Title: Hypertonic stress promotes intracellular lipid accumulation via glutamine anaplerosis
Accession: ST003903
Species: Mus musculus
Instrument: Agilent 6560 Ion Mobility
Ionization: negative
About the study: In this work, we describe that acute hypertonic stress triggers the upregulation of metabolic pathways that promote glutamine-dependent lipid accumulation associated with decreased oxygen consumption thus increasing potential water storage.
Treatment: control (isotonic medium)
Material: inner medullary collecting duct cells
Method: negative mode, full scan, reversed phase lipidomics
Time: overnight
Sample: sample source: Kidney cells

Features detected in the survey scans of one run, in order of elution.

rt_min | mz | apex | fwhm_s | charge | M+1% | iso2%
12.72 | 415.013 | 7.6e3 | 19 | - | - | -
12.72 | 507.019 | 7.6e3 | 19 | - | - | -
12.73 | 732.513 | 1.8e4 | 7 | 1 | 47 | -
12.73 | 1518.080 | 1.6e4 | 8 | 1 | 101 | 54
12.73 | 594.511 | 1.4e4 | 9 | 1 | 48 | -
12.73 | 647.597 | 9.3e3 | 21 | - | - | -
12.73 | 269.000 | 9.2e3 | 24 | - | - | -
12.73 | 601.029 | 9.1e3 | 23 | - | - | -
12.73 | 743.041 | 9.0e3 | 23 | - | - | -
12.73 | 779.045 | 8.9e3 | 13 | - | - | -
12.73 | 421.013 | 8.8e3 | 8 | - | - | -
12.73 | 541.025 | 8.6e3 | 25 | - | - | -
12.73 | 413.011 | 8.6e3 | 29 | - | - | -
12.73 | 557.025 | 8.5e3 | 19 | - | - | -
12.73 | 339.006 | 8.4e3 | 20 | - | - | -
12.73 | 561.025 | 8.4e3 | 19 | - | - | -
12.73 | 286.997 | 8.4e3 | 21 | - | - | -
12.73 | 383.010 | 8.2e3 | 27 | - | - | -
12.73 | 751.042 | 8.1e3 | 19 | - | - | -
12.73 | 741.040 | 8.1e3 | 45 | - | - | -
12.73 | 563.023 | 8.0e3 | 36 | - | - | -
12.73 | 543.024 | 8.0e3 | 19 | - | - | -
12.73 | 809.050 | 7.9e3 | 19 | - | - | -
12.73 | 703.041 | 7.7e3 | 20 | - | - | -
12.73 | 307.003 | 7.6e3 | 25 | - | - | -
12.73 | 345.006 | 7.6e3 | 17 | - | - | -
12.73 | 841.049 | 7.6e3 | 20 | - | - | -
12.75 | 665.552 | 1.6e4 | 6 | 1 | 48 | -
12.75 | 607.565 | 1.3e4 | 14 | - | - | -
12.75 | 1493.073 | 9.5e3 | 8 | - | - | -
12.75 | 341.005 | 9.0e3 | 47 | - | - | -
12.75 | 323.009 | 8.6e3 | 18 | - | - | -
12.75 | 469.020 | 8.3e3 | 26 | - | - | -
12.75 | 689.039 | 8.2e3 | 20 | - | - | -
12.75 | 497.020 | 8.2e3 | 18 | - | - | -
12.75 | 725.038 | 8.0e3 | 19 | - | - | -
12.75 | 447.018 | 7.9e3 | 19 | - | - | -
12.75 | 563.539 | 7.9e3 | 6 | - | - | -
12.75 | 739.043 | 7.9e3 | 27 | - | - | -
12.75 | 474.285 | 7.8e3 | 13 | - | - | -
12.75 | 355.012 | 7.6e3 | 11 | - | - | -
12.77 | 770.535 | 1.6e4 | 9 | 1 | 50 | -
12.77 | 1544.101 | 1.5e4 | 8 | 1 | 90 | 53
12.77 | 758.524 | 1.3e4 | 7 | 1 | 50 | -
12.77 | 589.556 | 1.1e4 | 6 | - | - | -
12.77 | 735.650 | 9.6e3 | 35 | - | - | -
12.77 | 357.005 | 8.9e3 | 10 | - | - | -
12.77 | 607.457 | 7.8e3 | 9 | - | - | -
12.78 | 367.358 | 1.5e4 | 5 | - | - | -
12.78 | 1570.125 | 1.3e4 | 21 | 1 | 66 | -
12.82 | 1454.064 | 1.7e4 | 9 | 1 | 94 | 52
12.82 | 1488.079 | 1.7e4 | 5 | 1 | 101 | 85
12.82 | 1511.058 | 1.2e4 | 11 | - | - | -
12.83 | 1589.179 | 1.9e4 | 8 | 1 | 88 | -
12.83 | 1484.038 | 1.4e4 | 9 | 1 | 93 | -
12.83 | 789.561 | 1.3e4 | 14 | - | - | -
12.83 | 1526.103 | 9.1e3 | 17 | - | - | -
12.85 | 1539.137 | 1.4e4 | 14 | 1 | 120 | -
12.85 | 1428.097 | 1.2e4 | 20 | 1 | 62 | -
12.87 | 1527.140 | 2.0e4 | 10 | 1 | 98 | -
12.87 | 1469.083 | 1.9e4 | 9 | - | - | -
12.87 | 1554.194 | 1.4e4 | 5 | - | - | -
12.87 | 1510.056 | 1.3e4 | 10 | - | - | -
12.87 | 1618.191 | 1.1e4 | 11 | 1 | 83 | -
12.88 | 795.589 | 1.9e4 | 11 | - | - | -
12.88 | 1433.070 | 1.3e4 | 7 | 1 | 90 | 54
12.88 | 1487.126 | 1.2e4 | 8 | 1 | 84 | -
12.88 | 1637.103 | 9.3e3 | 30 | 1 | 100 | -
12.90 | 1611.085 | 2.0e4 | 13 | 1 | 102 | -
12.90 | 1438.057 | 1.2e4 | 9 | 1 | 91 | -
12.90 | 833.575 | 1.0e4 | 10 | 1 | 68 | -
12.90 | 1459.087 | 8.1e3 | 5 | 1 | 92 | -
12.92 | 1585.073 | 1.6e4 | 9 | 1 | 91 | -
12.92 | 1495.109 | 1.4e4 | 31 | - | - | -
12.92 | 1465.066 | 1.1e4 | 34 | - | - | -
12.93 | 1500.092 | 1.8e4 | 15 | - | - | -
12.93 | 763.545 | 1.5e4 | 4 | - | - | -
12.93 | 1631.183 | 1.3e4 | 6 | - | - | -
12.93 | 1396.014 | 9.1e3 | 5 | 1 | 72 | -
12.95 | 929.536 | 1.8e4 | 9 | 1 | 49 | -
12.95 | 1569.165 | 1.5e4 | 8 | 1 | 111 | 102
12.95 | 663.623 | 1.5e4 | 23 | 1 | 46 | -
12.95 | 1624.162 | 1.1e4 | 13 | 1 | 66 | -
12.95 | 858.542 | 1.0e4 | 12 | - | - | -
12.95 | 1422.034 | 1.0e4 | 5 | 1 | 87 | -
12.95 | 834.528 | 7.6e3 | 11 | - | - | -
12.97 | 1542.125 | 1.6e4 | 13 | - | - | -
12.97 | 1491.091 | 1.3e4 | 17 | - | - | -
12.97 | 819.567 | 1.2e4 | 7 | - | - | -
12.97 | 1457.085 | 7.6e3 | 18 | - | - | -
12.98 | 1629.127 | 1.6e4 | 8 | 1 | 83 | -
12.98 | 1584.149 | 1.6e4 | 8 | 1 | 90 | -
12.98 | 1558.138 | 1.4e4 | 16 | - | - | -
12.98 | 1496.104 | 1.2e4 | 17 | 1 | 86 | -
12.98 | 1587.099 | 1.2e4 | 22 | - | - | -
13.00 | 1440.075 | 1.6e4 | 15 | 1 | 102 | -
13.00 | 1632.189 | 1.5e4 | 11 | 1 | 101 | -
13.00 | 1597.152 | 1.2e4 | 13 | - | - | -
13.00 | 1450.062 | 1.2e4 | 8 | - | - | -
13.00 | 1451.089 | 1.1e4 | 10 | - | - | -
13.02 | 1606.170 | 1.9e4 | 6 | 1 | 113 | 76
13.02 | 1580.148 | 1.6e4 | 6 | - | - | -
13.02 | 1554.126 | 1.4e4 | 10 | - | - | -
13.02 | 1483.098 | 1.2e4 | 33 | - | - | -
13.02 | 1622.164 | 1.1e4 | 12 | 1 | 100 | -
13.02 | 1512.076 | 8.1e3 | 17 | - | - | -
13.03 | 661.613 | 2.1e4 | 23 | 1 | 49 | -
13.03 | 1528.115 | 1.4e4 | 9 | - | - | -
13.03 | 1262.040 | 1.1e4 | 4 | 1 | 86 | -
13.05 | 1466.089 | 2.0e4 | 21 | 1 | 94 | -
13.05 | 1288.054 | 1.2e4 | 4 | 1 | 92 | -
13.05 | 1489.146 | 1.2e4 | 9 | - | - | -
13.05 | 777.689 | 7.7e3 | 26 | - | - | -
13.07 | 1531.144 | 2.1e4 | 12 | - | - | -
13.07 | 1515.161 | 1.6e4 | 13 | 1 | 94 | -
13.07 | 594.511 | 1.1e4 | 8 | - | - | -
13.07 | 1452.094 | 1.1e4 | 14 | 1 | 90 | -
13.07 | 1470.093 | 1.0e4 | 19 | - | - | -
13.07 | 323.009 | 7.6e3 | 9 | - | - | -
13.08 | 1300.074 | 1.0e4 | 5 | 1 | 82 | -
13.10 | 1546.137 | 2.1e4 | 23 | 1 | 87 | -
13.10 | 1454.110 | 2.0e4 | 11 | 1 | 82 | 50
13.10 | 883.593 | 1.4e4 | 7 | - | - | -
13.10 | 1390.063 | 1.1e4 | 8 | 1 | 97 | 96
13.11 | 1603.115 | 1.6e4 | 8 | 1 | 97 | -
13.11 | 1655.132 | 1.6e4 | 21 | 1 | 105 | 70
13.11 | 1681.154 | 1.5e4 | 11 | 1 | 97 | 61
13.11 | 1458.088 | 1.4e4 | 23 | 1 | 100 | 53
13.11 | 850.590 | 1.3e4 | 15 | 1 | 61 | -
13.11 | 1642.167 | 1.1e4 | 7 | - | - | -
13.11 | 1563.090 | 1.0e4 | 5 | - | - | -
13.13 | 1671.138 | 2.0e4 | 8 | 1 | 111 | 69
13.13 | 1631.138 | 1.8e4 | 12 | - | - | -
13.13 | 649.612 | 1.6e4 | 25 | 1 | 48 | -
13.13 | 1416.076 | 1.4e4 | 15 | 1 | 91 | 72
13.13 | 1697.152 | 1.4e4 | 9 | 1 | 92 | -
13.13 | 808.512 | 1.3e4 | 18 | - | - | -
13.13 | 1588.098 | 1.0e4 | 15 | 1 | 101 | 80
13.13 | 723.040 | 8.0e3 | 15 | - | - | -
13.13 | 1649.088 | 7.8e3 | 5 | - | - | -
13.15 | 667.513 | 1.5e4 | 22 | - | - | -
13.15 | 1637.100 | 1.3e4 | 8 | 1 | 109 | -
13.15 | 751.043 | 8.2e3 | 10 | - | - | -
13.15 | 791.046 | 8.2e3 | 10 | - | - | -
13.15 | 613.027 | 7.6e3 | 27 | - | - | -
13.16 | 331.002 | 8.0e3 | 48 | - | - | -
13.16 | 493.019 | 8.0e3 | 21 | - | - | -
13.16 | 543.022 | 7.6e3 | 19 | - | - | -
13.18 | 835.590 | 2.3e4 | 9 | - | - | -
13.18 | 874.583 | 2.3e4 | 23 | - | - | -
13.18 | 515.020 | 7.9e3 | 28 | - | - | -
13.18 | 397.012 | 7.6e3 | 8 | - | - | -
13.18 | 579.026 | 7.6e3 | 35 | - | - | -
13.20 | 679.622 | 2.0e4 | 23 | 1 | 48 | -
13.20 | 605.586 | 1.9e4 | 9 | 1 | 50 | -
13.20 | 593.409 | 1.6e4 | 21 | - | - | -
13.20 | 693.637 | 1.5e4 | 13 | 1 | 55 | -
13.20 | 437.017 | 8.2e3 | 22 | - | - | -
13.20 | 307.002 | 8.1e3 | 9 | - | - | -
13.20 | 705.640 | 8.0e3 | 25 | - | - | -
13.20 | 755.042 | 8.0e3 | 15 | - | - | -
13.20 | 703.038 | 7.8e3 | 18 | - | - | -
13.20 | 665.035 | 7.8e3 | 45 | - | - | -
13.20 | 645.032 | 7.8e3 | 18 | - | - | -
13.20 | 473.014 | 7.7e3 | 17 | - | - | -
13.20 | 401.007 | 7.6e3 | 30 | - | - | -
13.20 | 379.008 | 7.6e3 | 6 | - | - | -
13.20 | 787.047 | 7.6e3 | 21 | - | - | -
13.20 | 509.021 | 7.6e3 | 15 | - | - | -
13.21 | 413.012 | 8.7e3 | 14 | - | - | -
13.21 | 675.629 | 7.9e3 | 7 | - | - | -
13.21 | 357.005 | 7.9e3 | 12 | - | - | -
13.21 | 399.009 | 7.8e3 | 30 | - | - | -
13.23 | 922.578 | 2.2e4 | 6 | 1 | 52 | -
13.23 | 755.543 | 1.2e4 | 18 | - | - | -
13.23 | 793.688 | 8.4e3 | 11 | - | - | -
13.23 | 837.050 | 7.6e3 | 21 | - | - | -
13.25 | 1462.876 | 1.6e4 | 7 | 1 | 76 | -
13.25 | 824.573 | 1.5e4 | 11 | - | - | -
13.25 | 1602.149 | 1.4e4 | 6 | 1 | 109 | 62
13.25 | 799.552 | 1.1e4 | 6 | - | - | -
13.26 | 1598.162 | 2.3e4 | 10 | 1 | 103 | 57
13.28 | 846.548 | 1.7e4 | 8 | - | - | -
13.28 | 1588.149 | 1.6e4 | 5 | 1 | 84 | -
13.28 | 860.590 | 1.3e4 | 8 | - | - | -
13.28 | 1647.141 | 1.1e4 | 8 | 1 | 104 | -
13.28 | 1642.183 | 1.1e4 | 7 | 1 | 49 | -
13.30 | 1513.122 | 2.1e4 | 7 | - | - | -
13.30 | 886.606 | 1.6e4 | 7 | - | - | -
13.31 | 796.549 | 1.4e4 | 11 | - | - | -
13.31 | 1597.127 | 1.1e4 | 11 | - | - | -
13.33 | 1632.134 | 1.9e4 | 11 | 1 | 98 | 53
13.33 | 188.089 | 8.2e3 | 6 | - | - | -
13.33 | 185.365 | 7.8e3 | 7 | - | - | -
13.35 | 194.835 | 1.7e4 | 7 | 2 | 35 | -
13.35 | 194.583 | 1.6e4 | 7 | - | - | -
13.35 | 195.087 | 1.1e4 | 7 | - | - | -
13.35 | 194.331 | 8.6e3 | 6 | - | - | -
13.36 | 201.157 | 1.3e4 | 9 | - | - | -
13.36 | 201.413 | 1.3e4 | 7 | - | - | -
